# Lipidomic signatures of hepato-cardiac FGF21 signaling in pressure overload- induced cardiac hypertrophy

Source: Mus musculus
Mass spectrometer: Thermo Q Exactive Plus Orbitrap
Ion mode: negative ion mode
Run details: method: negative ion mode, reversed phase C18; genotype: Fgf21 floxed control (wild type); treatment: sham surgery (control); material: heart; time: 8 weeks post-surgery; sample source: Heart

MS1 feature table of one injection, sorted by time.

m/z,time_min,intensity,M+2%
241.0101,6.79,9.9e4,-
383.0155,6.79,8.2e4,-
742.6325,6.79,8.1e4,-
162.8872,6.79,7.8e4,-
305.0230,6.79,7.6e4,-
339.0085,6.79,6.8e4,-
315.0077,6.79,6.4e4,-
978.5540,6.79,6.1e4,-
964.4665,6.79,6.0e4,-
948.4709,6.80,1.9e5,-
186.9978,6.80,1.1e5,-
234.9291,6.80,8.6e4,-
162.9976,6.80,7.1e4,-
639.0291,6.80,6.7e4,-
1013.5067,6.80,6.4e4,-
481.0130,6.80,6.3e4,-
1026.4265,6.80,6.2e4,-
367.0039,6.80,5.8e4,-
916.3904,6.81,1.3e5,-
845.5670,6.81,1.3e5,-
914.3894,6.81,9.5e4,-
854.4290,6.81,9.3e4,-
913.3899,6.81,7.8e4,-
805.5037,6.81,7.7e4,-
495.0287,6.81,7.6e4,-
910.3898,6.81,7.2e4,-
894.5506,6.81,6.2e4,-
453.0185,6.81,6.1e4,-
838.4338,6.82,3.6e5,-
233.0038,6.82,9.8e4,-
976.5073,6.82,9.7e4,-
283.0011,6.82,9.5e4,-
307.0022,6.82,7.5e4,-
615.0462,6.82,7.4e4,-
164.8942,6.83,3.5e5,-
887.4375,6.83,2.5e5,-
768.5557,6.83,1.9e5,-
164.8879,6.83,1.2e5,-
977.5070,6.83,1.2e5,-
437.0233,6.83,9.3e4,-
886.4397,6.83,9.1e4,-
212.9972,6.83,8.9e4,-
896.5647,6.83,8.8e4,-
257.0049,6.83,8.6e4,-
273.0168,6.83,8.6e4,-
465.0180,6.83,8.2e4,-
533.0423,6.83,7.4e4,-
356.9992,6.83,7.0e4,-
647.0528,6.83,6.8e4,-
824.5461,6.83,6.7e4,-
942.5542,6.85,1.1e5,-
874.5612,6.85,9.5e4,-
467.0337,6.85,7.4e4,-
308.9980,6.85,6.9e4,-
234.9996,6.85,6.6e4,-
661.0319,6.85,6.2e4,-
593.0436,6.86,6.9e4,-
166.0861,6.86,6.9e4,-
451.0394,6.86,6.7e4,-
734.5141,6.86,6.1e4,-
373.0112,6.88,8.2e4,-
777.5490,6.88,8.2e4,-
222.9994,6.88,6.5e4,-
904.6080,6.88,6.5e4,-
417.0177,6.88,5.8e4,-
186.8870,6.89,2.4e5,-
890.5926,6.89,2.0e5,-
365.0246,6.89,7.4e4,-
413.0061,6.89,6.4e4,-
224.8797,6.90,1.3e5,-
279.1715,6.90,9.4e4,-
176.8865,6.90,8.9e4,-
259.0009,6.90,8.7e4,-
501.0363,6.90,7.6e4,-
180.9724,6.90,5.8e4,-
368.9996,6.91,7.3e4,-
487.0206,6.91,7.3e4,-
353.0246,6.91,7.2e4,-
230.9880,6.91,6.5e4,-
891.5965,6.93,1.1e5,-
776.5610,6.93,1.0e5,-
174.9550,6.93,9.2e4,-
483.0454,6.93,8.3e4,-
333.0183,6.93,7.8e4,-
156.0653,6.93,6.1e4,-
653.0449,6.93,5.8e4,-
794.5347,6.94,1.2e5,-
161.8883,6.94,7.9e4,-
551.0335,6.94,7.7e4,-
792.5566,6.95,2.3e5,-
762.6012,6.95,2.1e5,-
950.5597,6.95,9.6e4,-
214.9930,6.95,9.5e4,-
154.9913,6.95,7.5e4,-
172.8886,6.95,6.3e4,-
195.0064,6.95,5.9e4,-
455.0143,6.95,5.9e4,-
218.1292,6.95,5.8e4,-
985.5119,6.97,1.2e5,-
984.5126,6.97,7.6e4,-
226.9942,6.97,7.0e4,-
289.0116,6.97,6.3e4,-
163.8884,6.97,5.9e4,-
178.8577,6.98,1.4e5,-
212.9973,6.98,8.2e4,-
904.5699,6.98,6.4e4,-
369.0361,6.98,6.1e4,-
913.4539,6.99,3.0e5,18
763.6041,6.99,1.1e5,-
433.0118,6.99,8.1e4,-
795.5387,6.99,5.9e4,-
840.5770,7.00,1.7e5,-
912.4564,7.00,1.0e5,-
942.4053,7.00,9.2e4,-
206.9879,7.00,7.1e4,-
581.0437,7.00,6.5e4,-
235.1448,7.00,5.8e4,-
864.4500,7.02,3.2e5,19
832.5130,7.02,7.1e4,-
543.0465,7.02,5.9e4,-
585.0567,7.02,5.8e4,-
176.8582,7.03,7.7e4,-
940.4062,7.03,6.3e4,-
939.4064,7.03,5.8e4,-
319.0024,7.05,8.4e4,-
212.9101,7.05,8.1e4,-
251.1400,7.05,6.7e4,-
221.1289,7.06,1.2e5,-
159.0551,7.06,6.3e4,-
941.4064,7.06,6.1e4,-
567.0283,7.07,6.2e4,-
788.6008,7.08,1.7e5,-
176.8580,7.08,9.7e4,-
856.5992,7.08,9.2e4,-
245.0041,7.08,9.0e4,-
495.0289,7.08,7.5e4,-
205.8769,7.08,6.0e4,-
746.6151,7.09,2.9e5,-
212.8486,7.09,1.7e5,-
210.8478,7.09,1.5e5,-
911.5666,7.09,1.3e5,-
333.8564,7.09,9.3e4,-
248.8257,7.09,8.8e4,-
207.8777,7.09,8.0e4,-
356.9995,7.09,7.2e4,-
187.0965,7.09,6.7e4,-
332.8557,7.09,6.6e4,-
1001.5062,7.09,6.2e4,-
515.0151,7.09,6.1e4,-
599.0349,7.09,5.8e4,-
845.5983,7.10,6.4e4,-
545.0258,7.10,6.3e4,-
267.0099,7.10,6.0e4,-
178.8576,7.13,3.0e5,-
731.4880,7.13,2.6e5,-
844.5351,7.13,1.1e5,-
597.0189,7.13,9.2e4,-
814.4336,7.14,4.0e5,-
894.4443,7.14,2.9e5,-
787.5980,7.14,2.9e5,-
760.5289,7.14,1.0e5,-
736.5516,7.14,9.3e4,-
309.1745,7.14,7.9e4,-
745.8386,7.14,6.8e4,-
814.5012,7.16,3.1e5,-
265.1480,7.16,2.0e5,-
776.5433,7.16,1.1e5,-
892.3886,7.16,1.1e5,-
220.9837,7.16,7.9e4,-
481.0127,7.16,7.6e4,-
619.0415,7.16,7.2e4,-
399.0100,7.16,7.1e4,-
730.6193,7.17,2.4e5,-
210.8476,7.17,1.7e5,-
186.8869,7.17,1.7e5,-
176.8580,7.17,1.6e5,-
627.0288,7.17,1.3e5,-
208.8483,7.17,1.3e5,-
745.8482,7.17,1.1e5,-
279.1637,7.17,9.2e4,-
1072.7051,7.17,6.0e4,-
878.4285,7.19,9.4e4,-
577.0319,7.19,9.2e4,-
474.2863,7.19,9.1e4,-
747.1830,7.19,9.0e4,-
327.2333,7.19,8.3e4,-
591.0475,7.19,6.8e4,-
541.0311,7.19,6.4e4,-
906.5511,7.20,1.3e5,-
491.0171,7.20,8.5e4,-
595.0226,7.20,7.7e4,-
327.1806,7.20,7.2e4,-
164.9956,7.20,6.8e4,-
609.0387,7.20,6.8e4,-
587.0357,7.20,6.7e4,-
725.6422,7.22,3.3e5,-
340.2036,7.22,1.3e5,-
391.2262,7.22,7.8e4,-
326.1881,7.23,2.3e5,-
214.8507,7.23,1.6e5,-
